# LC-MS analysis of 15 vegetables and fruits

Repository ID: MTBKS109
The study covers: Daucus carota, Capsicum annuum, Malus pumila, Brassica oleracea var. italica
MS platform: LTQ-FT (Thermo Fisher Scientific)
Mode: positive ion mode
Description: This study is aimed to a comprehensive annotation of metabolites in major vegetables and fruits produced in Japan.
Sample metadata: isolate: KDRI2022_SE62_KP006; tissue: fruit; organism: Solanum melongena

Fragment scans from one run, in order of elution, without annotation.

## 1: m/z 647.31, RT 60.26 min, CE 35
mz  Intensity
258.00  3.3
300.28  2.4
315.18  4.6
340.07  1.6
341.15  1.8
359.81  1.9
392.71  4.8
409.26  3.0
410.30  5.3
420.38  4.1
437.24  8.5
438.24  18.9
451.45  1.7
455.29  23.2
456.30  100.0
468.33  2.9
473.17  5.5
474.11  14.3
489.31  2.1
495.52  2.6
498.55  1.8
532.22  4.0
548.70  2.0
556.22  2.1
559.47  3.3
567.10  4.6
580.23  3.6
586.10  3.0
602.43  6.4
612.29  25.3
626.43  1.9
629.69  10.8
630.31  59.2
631.38  6.2
632.14  3.3
638.50  3.2

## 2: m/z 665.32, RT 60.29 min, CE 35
mz  Intensity
219.35  1.1
257.18  6.3
273.44  1.3
274.66  1.8
293.20  1.6
340.65  2.6
348.06  1.1
417.47  1.2
421.03  1.9
435.92  2.2
437.31  11.7
449.04  2.7
455.23  50.6
472.68  14.1
473.32  100.0
484.98  4.0
568.16  1.9
569.54  1.4
583.77  2.2
588.41  1.8
592.58  1.3
606.67  2.1
618.96  1.7
620.63  5.2
621.54  4.0
628.96  21.1
629.96  1.3
633.81  3.1
641.89  3.2
645.78  4.2
647.00  51.9

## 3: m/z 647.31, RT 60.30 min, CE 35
mz  Intensity
215.94  1.1
257.05  6.2
275.15  1.7
315.26  3.5
319.94  1.2
357.11  1.1
409.36  4.7
419.46  2.2
425.62  1.1
427.28  2.5
437.33  16.9
455.21  100.0
473.12  8.7
526.63  1.4
541.85  1.2
601.16  1.5
611.22  44.3
614.59  1.9
615.69  1.5
619.19  1.6
627.47  1.1
628.80  4.9
629.40  53.2
636.43  1.6

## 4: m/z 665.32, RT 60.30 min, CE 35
mz  Intensity
241.24  7.3
258.49  4.5
273.18  4.8
303.39  4.5
337.01  7.9
349.31  5.2
431.44  7.3
437.06  7.0
438.32  11.4
449.85  10.0
450.47  4.3
455.41  10.7
456.28  31.0
473.12  36.2
474.19  100.0
480.35  5.1
502.00  6.2
510.88  6.5
528.61  5.2
548.54  13.2
570.27  17.6
571.53  6.8
580.98  4.4
585.23  7.2
586.37  5.1
608.01  6.8
620.01  13.8
621.12  4.5
625.01  7.3
630.33  15.5
631.13  4.3
634.06  7.9
644.52  5.9
647.50  31.3
648.36  53.9
657.32  7.7

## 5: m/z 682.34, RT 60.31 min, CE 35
mz  Intensity
222.28  8.7
257.14  16.7
308.04  7.8
310.04  14.0
358.39  10.5
367.27  15.5
425.24  11.6
432.51  13.9
448.84  12.3
450.92  20.0
455.10  100.0
473.03  48.5
478.79  14.8
490.33  9.4
493.51  16.1
518.08  9.6
519.60  19.4
525.50  39.5
528.80  7.6
539.38  7.0
551.46  13.5
562.91  8.2
593.48  9.4
599.90  17.3
609.69  7.8
622.84  9.9
624.58  8.5
626.08  9.4
628.59  21.6
633.57  21.1
637.20  9.3
646.98  46.0
647.62  19.6
664.56  40.0
665.47  7.0
673.39  14.9

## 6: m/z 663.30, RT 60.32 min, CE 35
mz  Intensity
271.05  12.3
281.21  4.6
299.12  3.1
335.45  6.1
389.06  3.2
415.48  8.2
417.21  7.7
435.36  13.2
443.21  3.1
453.30  14.7
455.53  3.1
471.15  13.6
489.02  8.5
491.23  5.2
501.41  5.3
515.79  6.7
533.48  3.9
558.41  3.7
567.29  5.3
572.44  4.4
576.45  4.1
577.47  6.7
591.39  3.3
598.88  5.1
607.12  4.3
609.40  8.1
618.66  3.4
619.43  5.7
627.19  37.6
628.92  4.3
630.85  18.5
631.57  4.5
635.35  4.1
645.14  100.0
646.02  3.9
648.39  3.6

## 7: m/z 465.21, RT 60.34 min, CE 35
mz  Intensity
144.98  7.4
149.06  23.2
159.02  8.3
170.93  6.7
174.90  9.7
176.98  11.2
195.03  8.8
199.18  7.1
213.03  11.6
217.14  10.7
235.07  59.0
237.03  7.1
253.17  13.4
259.23  10.8
261.20  6.7
263.10  8.0
273.11  10.0
281.13  6.6
283.19  8.8
301.28  34.4
303.26  41.9
307.28  7.9
321.13  17.6
325.20  20.1
339.23  13.7
343.24  18.5
361.28  9.3
379.28  16.1
387.18  11.7
403.18  7.4
405.21  20.4
407.10  15.5
421.30  66.1
423.04  7.2
429.06  17.5
447.15  100.0

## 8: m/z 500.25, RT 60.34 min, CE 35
mz  Intensity
146.86  6.9
158.74  6.6
169.17  4.7
191.13  4.0
199.11  5.5
212.74  5.0
215.01  6.9
231.02  3.5
235.09  59.4
250.39  4.3
261.79  3.3
277.29  3.2
282.93  4.8
287.39  3.4
293.18  16.0
300.47  4.5
301.19  9.7
307.41  3.8
312.23  8.2
315.99  3.1
321.01  4.8
325.30  6.1
363.07  3.3
364.21  4.1
379.47  7.4
404.38  8.9
407.46  6.5
412.78  4.3
417.74  4.3
419.38  4.6
447.23  14.4
452.42  4.2
463.84  6.6
465.09  100.0
482.16  43.7
483.45  3.4

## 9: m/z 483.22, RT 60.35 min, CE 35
mz  Intensity
149.07  27.9
158.92  19.0
177.02  12.8
185.01  11.2
190.74  7.9
195.02  12.3
199.14  8.4
217.17  9.3
235.10  45.8
247.00  7.3
253.01  100.0
259.01  6.9
266.48  6.9
275.30  7.8
277.07  12.2
281.06  13.0
292.50  8.7
295.21  15.8
301.20  14.9
321.14  18.7
325.34  7.0
343.23  12.2
351.32  7.8
361.17  22.3
365.51  7.5
396.63  11.7
397.25  12.3
421.29  9.4
425.20  40.1
437.26  13.2
439.15  15.9
447.27  21.9
459.83  11.5
460.88  8.9
464.62  37.5
465.25  73.7

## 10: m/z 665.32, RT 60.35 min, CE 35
mz  Intensity
256.94  3.5
267.11  3.6
277.04  3.7
351.19  4.0
372.95  5.0
412.36  4.5
416.39  5.6
421.58  5.4
438.34  14.8
450.28  4.0
455.25  4.7
456.23  14.9
473.04  11.9
474.19  100.0
492.16  3.6
503.87  10.8
508.16  4.2
560.56  3.2
570.93  10.8
575.52  3.9
578.76  4.7
582.54  9.1
592.14  3.5
603.43  4.4
615.51  4.0
620.05  4.1
621.55  3.8
627.51  3.9
630.37  6.2
636.27  5.0
647.23  13.2
648.16  37.7
649.30  15.7
652.57  4.7
657.02  9.4
665.32  4.9

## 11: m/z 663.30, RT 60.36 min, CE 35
mz  Intensity
197.02  4.2
257.95  6.1
271.12  16.6
293.15  8.8
309.19  6.0
405.24  3.9
411.41  7.8
415.23  7.2
425.73  4.2
426.83  4.4
434.95  4.8
443.41  4.3
452.84  9.9
453.45  8.6
471.19  22.0
498.50  7.2
503.33  3.8
503.95  5.4
534.31  5.8
547.41  4.5
559.26  4.7
568.14  7.2
587.19  6.2
609.22  6.2
613.22  4.4
618.08  7.2
619.35  8.4
625.09  4.3
627.37  40.4
629.65  4.1
630.26  6.2
631.06  25.4
635.51  6.5
640.84  4.4
645.10  100.0
654.94  12.6

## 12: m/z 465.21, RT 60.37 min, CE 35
mz  Intensity
146.93  8.3
149.06  15.0
158.99  26.1
173.03  9.6
175.02  11.9
187.06  14.4
195.01  9.0
199.09  13.4
213.00  16.5
217.07  10.6
235.08  71.2
247.17  10.0
253.24  12.6
259.17  27.7
263.06  9.7
265.05  9.7
271.20  12.9
277.14  8.4
281.07  8.8
283.19  17.6
301.22  36.0
303.11  41.0
321.21  18.9
325.21  29.2
339.23  19.3
343.13  50.0
361.14  10.6
379.26  26.0
387.14  17.7
403.32  10.3
405.29  14.9
407.10  17.4
421.19  94.4
423.15  11.3
429.32  16.9
447.25  100.0

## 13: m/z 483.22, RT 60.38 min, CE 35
mz  Intensity
135.03  5.2
149.16  15.7
159.06  5.5
171.11  8.6
173.07  8.1
177.05  13.9
193.06  5.0
195.03  20.5
198.89  8.1
213.02  13.0
234.95  59.0
248.11  7.2
253.17  100.0
259.05  6.9
281.16  17.6
291.39  7.5
301.20  15.8
319.27  4.9
321.30  6.8
323.24  5.7
325.13  5.8
333.82  4.8
339.23  8.4
342.99  18.5
346.20  5.5
381.27  9.0
403.25  4.3
423.13  7.9
425.23  26.9
439.26  8.0
447.17  33.7
459.52  4.8
464.67  24.1
465.31  64.6
466.42  4.8
467.97  6.9

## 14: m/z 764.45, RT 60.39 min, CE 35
mz  Intensity
222.09  1.9
277.27  1.3
471.31  5.8
472.32  3.0
473.35  4.8
496.36  7.5
512.31  4.4
513.26  3.1
514.34  55.1
515.48  3.9
526.15  2.8
528.49  1.4
531.43  8.6
543.43  6.9
554.19  2.9
567.45  2.8
572.25  1.6
584.45  4.0
585.50  16.4
586.44  2.4
601.40  2.0
602.44  18.6
603.49  1.3
628.41  1.4
674.41  1.3
675.43  4.5
676.37  1.5
689.41  1.9
693.51  3.8
711.35  1.3
728.46  3.8
729.39  2.9
745.24  3.8
746.43  100.0
747.44  65.9
748.45  9.9

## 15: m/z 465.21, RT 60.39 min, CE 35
mz  Intensity
147.00  6.6
148.18  9.4
149.09  10.7
170.96  7.6
173.06  10.3
193.05  7.2
218.13  7.5
235.16  17.1
236.02  22.4
238.20  10.0
259.21  6.6
260.16  11.8
263.22  8.1
264.09  9.8
281.86  6.7
302.23  24.2
303.51  9.8
304.26  15.5
308.21  6.5
320.10  17.5
326.31  14.7
342.39  6.5
344.19  19.5
346.29  8.7
356.43  6.9
380.36  10.1
388.04  10.9
406.30  10.5
408.36  6.7
421.50  19.0
422.30  45.4
424.25  9.9
430.49  7.6
447.51  17.4
448.27  100.0
456.79  6.5

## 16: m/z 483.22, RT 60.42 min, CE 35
mz  Intensity
135.93  3.9
148.97  10.9
156.99  7.6
158.98  13.2
167.05  6.1
177.08  8.5
195.07  17.9
199.14  13.2
202.96  3.3
214.90  3.2
217.02  5.5
235.07  28.7
253.03  88.4
277.13  12.0
283.02  3.4
293.13  5.4
298.32  3.8
301.17  8.2
315.06  3.2
319.31  9.0
323.15  6.5
325.02  4.9
339.18  3.8
343.28  15.3
379.12  3.2
381.13  5.9
387.32  3.5
391.10  3.7
399.11  3.6
421.15  7.7
425.17  18.1
439.33  3.2
445.28  3.4
447.17  24.8
465.11  100.0
466.29  8.3

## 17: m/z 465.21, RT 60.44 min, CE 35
mz  Intensity
158.93  6.9
160.02  7.5
171.11  7.9
195.04  10.0
199.16  8.9
200.09  8.6
214.12  9.8
218.10  11.1
235.19  15.5
236.16  38.1
241.99  6.2
260.11  15.5
280.26  9.1
284.18  9.1
302.13  17.5
303.36  12.9
304.21  20.9
320.30  9.5
322.19  11.1
325.27  7.2
326.20  14.2
340.21  8.9
343.75  10.2
344.39  15.3
345.99  11.3
362.13  7.7
370.25  7.6
380.27  16.3
388.07  9.7
406.08  8.9
421.11  10.4
422.33  81.1
430.22  12.8
447.58  22.0
448.24  100.0
457.09  6.4

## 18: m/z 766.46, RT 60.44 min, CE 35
mz  Intensity
222.01  4.6
293.24  1.4
420.30  2.7
421.27  2.1
438.19  1.2
439.44  2.0
472.38  2.6
473.37  3.1
474.21  1.7
492.02  3.3
495.78  1.8
496.47  11.7
509.31  2.1
510.32  2.8
514.36  100.0
515.37  16.5
516.37  1.4
526.33  2.0
527.46  2.2
528.46  3.0
531.40  3.7
532.45  2.2
544.17  1.4
545.38  33.9
546.53  2.2
584.43  1.5
585.50  9.0
586.47  2.5
587.49  1.5
602.51  3.6
603.44  3.5
730.33  2.3
747.47  23.6
748.48  82.5
749.49  33.3
750.52  5.5

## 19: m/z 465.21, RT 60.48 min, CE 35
mz  Intensity
144.99  11.1
148.96  8.0
158.66  13.2
175.14  9.2
177.91  7.8
200.18  8.3
213.09  9.9
216.18  7.5
217.21  10.2
218.15  8.5
235.08  18.6
236.23  34.3
254.12  10.4
260.23  15.9
264.03  7.7
283.10  8.3
290.25  13.2
301.18  9.5
302.20  32.2
304.15  32.4
321.55  12.6
322.31  7.7
325.15  7.4
326.22  13.0
343.38  13.2
344.29  16.3
370.18  8.6
379.24  12.3
380.25  10.9
408.22  12.5
421.34  31.3
422.26  84.5
424.44  7.9
430.01  15.2
447.43  31.9
448.19  100.0

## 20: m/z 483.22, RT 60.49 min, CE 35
mz  Intensity
160.03  7.6
165.04  4.5
177.21  6.0
188.97  6.3
196.08  11.7
234.24  5.1
235.20  9.3
236.20  18.2
238.44  4.7
253.12  21.9
254.16  29.1
259.42  7.0
276.72  5.4
280.53  5.7
283.16  6.5
292.32  4.6
302.20  19.4
303.31  7.4
315.91  7.5
324.99  7.8
340.50  4.6
344.43  24.0
358.43  11.3
362.35  10.7
382.34  4.3
401.71  4.2
403.67  5.6
426.02  17.7
430.68  6.5
446.99  7.6
448.26  11.0
464.34  5.2
466.09  100.0
467.18  20.5
474.75  7.8
475.50  6.3

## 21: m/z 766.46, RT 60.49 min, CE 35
mz  Intensity
222.17  2.9
236.13  1.3
420.36  2.8
421.39  1.3
439.42  2.1
471.23  2.2
472.28  1.5
473.36  2.3
474.39  3.0
496.37  16.6
497.48  2.2
509.35  1.5
510.50  1.9
514.35  100.0
515.40  15.1
516.44  2.4
527.49  4.5
528.48  2.4
531.56  1.5
532.54  2.6
543.23  1.6
544.59  1.9
545.44  28.7
546.57  2.9
566.94  1.6
585.34  8.9
586.58  2.7
593.97  1.3
602.46  1.8
603.44  4.1
730.66  3.2
731.59  1.3
747.51  17.0
748.45  83.1
749.59  37.8
750.55  4.0

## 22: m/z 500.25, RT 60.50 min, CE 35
mz  Intensity
159.13  7.7
162.13  7.1
165.02  11.7
173.27  9.4
187.19  10.0
188.27  9.6
195.96  15.8
215.19  8.1
216.93  7.1
227.31  15.0
235.02  31.9
236.14  46.6
260.19  12.6
266.28  12.0
272.19  11.5
303.23  21.6
326.26  20.7
339.75  16.8
344.20  22.8
347.55  14.4
349.06  7.6
356.97  6.8
362.03  12.1
378.14  7.3
403.90  16.4
408.27  11.8
422.85  13.3
435.13  8.6
443.20  7.9
448.22  30.8
463.57  7.0
465.54  42.5
466.24  83.5
482.38  26.9
483.30  100.0
484.37  9.6

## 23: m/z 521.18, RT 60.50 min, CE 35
mz  Intensity
197.06  1.7
258.83  1.7
267.09  2.5
271.42  5.3
286.18  1.9
287.41  4.7
318.94  1.8
323.42  2.1
341.00  3.0
371.49  2.9
373.33  2.7
376.82  1.8
380.11  2.2
392.43  4.3
401.04  1.7
409.00  1.8
417.24  2.8
422.99  8.1
425.14  4.3
427.20  14.2
433.28  2.5
440.04  5.4
443.82  4.5
447.20  1.9
452.15  1.7
467.32  3.1
471.21  1.9
472.40  2.1
476.40  13.8
477.20  84.5
485.32  4.3
488.37  5.0
492.87  2.6
499.44  2.6
502.43  22.6
503.30  100.0

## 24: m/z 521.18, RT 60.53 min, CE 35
mz  Intensity
166.99  4.3
174.91  1.9
198.24  1.9
264.41  2.4
265.87  4.5
269.13  2.0
270.37  2.4
286.30  5.1
325.22  2.3
329.47  3.8
366.92  2.9
375.76  2.6
377.52  5.2
383.60  2.3
385.55  2.4
392.22  4.3
407.43  3.7
414.43  2.7
417.33  3.9
419.11  2.1
421.24  2.8
422.06  2.2
426.05  4.4
427.23  20.0
427.91  6.4
430.92  2.3
433.59  3.3
435.13  4.7
441.21  2.5
463.44  1.9
477.24  100.0
483.98  2.0
502.40  10.1
503.24  69.7
504.03  3.9
509.83  8.8

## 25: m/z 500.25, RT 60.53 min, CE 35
mz  Intensity
150.09  4.6
175.04  5.1
187.13  5.8
219.99  5.2
235.15  19.1
236.14  39.2
247.92  4.8
253.83  6.6
257.15  6.2
264.11  6.6
284.79  8.1
293.37  4.9
295.17  8.4
302.29  5.5
322.15  6.2
329.36  6.0
330.51  5.3
358.30  6.3
371.77  5.5
380.23  5.0
385.49  5.4
386.24  6.3
388.10  4.6
404.89  6.5
406.33  4.9
423.73  4.6
427.18  5.1
430.57  4.7
448.12  22.6
451.42  8.6
464.61  7.1
466.12  100.0
467.19  10.5
482.47  23.6
483.19  51.8
484.17  8.6

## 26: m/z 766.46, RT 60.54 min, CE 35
mz  Intensity
222.19  3.8
358.20  1.3
421.17  1.4
438.55  1.6
439.36  1.5
471.32  3.6
472.30  3.1
473.41  5.3
474.21  2.4
492.42  2.6
496.38  13.0
497.44  2.6
498.33  1.2
509.41  4.3
510.45  5.1
514.38  100.0
515.41  13.2
527.40  3.2
528.47  4.1
531.37  1.5
532.47  4.9
545.27  26.1
546.29  4.7
548.69  1.3
585.51  7.5
586.57  2.2
594.61  1.5
602.57  1.7
603.37  3.1
676.47  1.4
722.41  1.9
730.55  1.9
747.66  16.5
748.47  75.2
749.48  35.2
750.58  5.0

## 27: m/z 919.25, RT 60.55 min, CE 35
mz  Intensity
303.14  67.4
465.15  27.3
627.13  2.0
757.16  100.0
773.34  1.2
780.05  1.0
882.85  1.1
900.61  6.1
901.66  4.0

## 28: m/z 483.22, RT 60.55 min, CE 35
mz  Intensity
149.73  5.9
171.08  5.0
225.24  5.9
235.22  11.7
250.03  6.9
253.07  38.5
254.05  57.6
282.18  22.0
283.80  6.6
295.18  5.1
298.43  4.8
302.09  8.6
320.08  6.6
329.98  15.5
344.19  6.5
349.12  7.7
381.22  5.3
398.13  5.9
409.54  6.7
417.85  5.9
419.29  12.6
422.38  6.8
424.60  6.8
426.50  15.2
438.66  5.1
440.00  22.7
447.48  6.1
448.11  8.4
454.84  8.0
460.78  18.7
465.40  21.7
466.20  100.0
467.19  24.3
470.12  13.7
475.53  5.3
478.59  11.5

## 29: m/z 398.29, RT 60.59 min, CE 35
mz  Intensity
139.01  2.0
165.16  1.5
199.04  1.1
259.13  1.6
277.24  40.0
295.20  100.0
339.22  2.3
352.25  4.4
362.29  1.0
379.64  1.2
380.26  7.7

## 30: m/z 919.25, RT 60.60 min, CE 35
mz  Intensity
303.02  64.0
464.99  20.6
627.22  1.0
757.12  100.0
882.38  1.3
883.51  1.2
900.61  6.4
901.49  5.0

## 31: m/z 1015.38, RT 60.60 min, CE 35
mz  Intensity
335.52  21.6
337.16  12.1
362.12  9.6
528.46  12.7
545.52  17.0
569.37  11.9
589.10  33.0
590.16  17.6
595.38  11.9
651.28  8.3
661.31  14.6
690.11  28.3
698.48  15.3
724.51  7.6
774.41  10.8
778.36  10.8
787.89  5.8
790.38  14.4
805.43  22.9
823.09  29.0
835.35  15.1
838.77  16.4
841.35  80.3
857.64  15.8
934.76  8.3
937.83  15.9
938.67  11.5
963.52  12.1
966.03  100.0
970.88  27.1
971.48  16.7
979.25  23.0
983.54  22.5
996.80  24.7
997.55  28.2
998.47  13.9

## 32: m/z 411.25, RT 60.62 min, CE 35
mz  Intensity
186.00  15.5
187.06  12.3
188.00  4.7
200.22  2.6
200.97  1.8
214.16  3.3
225.97  2.5
241.21  2.1
257.35  3.5
268.37  3.2
269.28  1.9
296.06  4.9
297.20  1.9
299.41  1.8
314.35  8.6
315.25  8.0
317.20  2.1
320.82  2.0
324.53  2.0
329.30  2.2
341.57  5.3
342.46  2.8
351.13  1.7
353.16  3.3
354.32  3.2
355.35  1.8
365.42  4.8
367.22  3.2
370.52  2.6
374.22  2.5
375.21  3.6
382.90  3.6
392.38  48.7
393.30  100.0
394.40  11.0
401.70  5.7

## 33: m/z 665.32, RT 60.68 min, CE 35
mz  Intensity
200.93  1.4
227.15  1.4
231.17  1.6
271.12  7.2
272.46  1.1
273.24  8.5
283.10  13.3
301.24  12.7
303.21  1.7
401.34  1.5
409.15  2.0
411.21  5.2
419.33  6.9
429.17  8.1
437.28  21.9
455.23  49.4
471.80  3.6
473.18  34.5
474.86  8.7
477.10  1.2
503.26  1.4
507.13  1.3
510.42  1.6
511.02  1.5
519.11  1.8
546.60  2.0
569.20  5.4
573.96  1.3
578.43  1.3
584.36  1.9
590.53  1.2
611.25  4.2
621.46  3.4
629.19  25.0
646.46  14.5
647.22  100.0

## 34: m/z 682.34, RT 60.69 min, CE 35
mz  Intensity
280.27  2.6
281.06  3.7
312.11  4.1
338.09  8.1
363.15  5.0
367.31  3.0
413.13  4.6
418.51  2.7
421.67  3.7
422.29  4.6
432.22  3.8
453.37  4.7
455.24  13.7
463.82  2.4
473.03  13.5
489.78  9.2
492.20  4.7
495.18  6.0
502.31  5.6
511.03  8.7
517.90  7.7
519.95  3.9
527.58  3.7
552.27  5.1
573.86  18.5
595.32  2.9
608.04  8.7
611.06  7.0
632.68  6.9
635.91  7.6
646.89  40.0
657.06  6.3
663.34  29.7
664.69  100.0
665.47  9.2
672.58  4.5

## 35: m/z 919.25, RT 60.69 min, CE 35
mz  Intensity
303.05  84.3
465.04  26.3
607.20  1.6
627.35  3.0
756.99  100.0
900.45  8.1
901.59  6.7

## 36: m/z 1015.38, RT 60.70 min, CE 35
mz  Intensity
477.04  29.6
511.27  41.5
576.78  30.1
611.99  62.1
623.41  38.8
649.11  36.9
732.27  13.1
740.14  18.8
754.49  32.1
787.18  65.6
803.24  17.2
805.31  100.0
823.42  49.1
841.13  38.1
850.49  24.4
853.09  17.3
923.39  76.5
925.41  29.7
933.96  48.0
939.62  38.2
971.49  37.2
982.04  34.3
982.90  44.2
996.44  61.7

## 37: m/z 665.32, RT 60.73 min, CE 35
mz  Intensity
200.93  1.5
227.10  1.2
243.12  1.7
255.22  1.2
271.07  10.7
273.20  5.3
283.12  18.5
285.18  3.8
293.08  2.2
301.13  14.2
303.05  3.1
320.96  1.5
329.18  1.4
409.30  1.4
411.18  3.7
413.46  1.2
418.77  1.3
419.44  8.5
429.17  7.3
431.03  2.0
436.17  1.6
437.28  43.4
455.19  49.7
472.97  42.5
474.51  3.3
475.15  11.5
491.18  1.9
510.47  2.6
609.12  1.3
611.16  2.9
621.53  2.4
624.35  1.4
629.17  30.5
646.51  30.1
647.15  100.0
652.12  1.4

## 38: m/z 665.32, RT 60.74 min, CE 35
mz  Intensity
240.00  2.7
272.12  8.8
273.19  3.9
274.19  5.1
283.42  2.5
284.05  4.5
364.24  2.8
372.26  3.2
420.31  14.7
430.14  5.7
437.65  9.3
438.40  12.1
455.41  19.3
456.37  25.3
473.80  19.7
474.44  11.0
475.06  3.8
475.95  11.8
479.83  3.3
492.20  3.1
532.55  3.9
541.57  5.2
566.63  3.1
575.14  2.9
576.23  7.4
583.50  2.9
601.73  8.1
612.22  2.9
622.41  5.2
630.15  30.1
641.31  3.6
642.39  6.0
644.00  3.8
648.17  100.0
649.15  6.2
656.82  6.7

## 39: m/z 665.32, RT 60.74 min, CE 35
mz  Intensity
197.09  4.5
285.20  6.5
311.12  5.3
352.89  4.7
371.31  4.2
381.45  7.3
391.40  5.4
419.37  4.5
437.12  12.8
438.45  17.6
439.21  26.9
445.56  4.2
449.10  6.1
455.95  15.4
457.22  16.5
459.43  4.1
473.23  9.8
474.56  18.8
475.27  15.3
490.40  10.9
498.30  8.0
505.09  12.0
509.70  6.1
523.37  6.1
530.52  6.6
549.51  4.3
577.14  12.8
591.50  4.2
607.79  4.6
621.06  4.4
623.59  12.4
630.89  8.6
632.20  5.1
646.57  4.7
648.92  100.0
649.73  7.0

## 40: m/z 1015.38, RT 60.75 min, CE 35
mz  Intensity
499.02  10.1
524.23  24.9
607.42  11.1
649.98  13.1
687.56  91.1
689.12  19.8
693.87  35.6
703.30  38.9
723.56  17.8
770.40  16.1
787.03  13.1
795.17  10.1
805.19  39.7
822.98  100.0
840.98  22.3
850.25  37.9
852.29  9.1
900.28  29.8
952.81  23.3
980.17  46.4
983.31  63.7
997.59  52.0
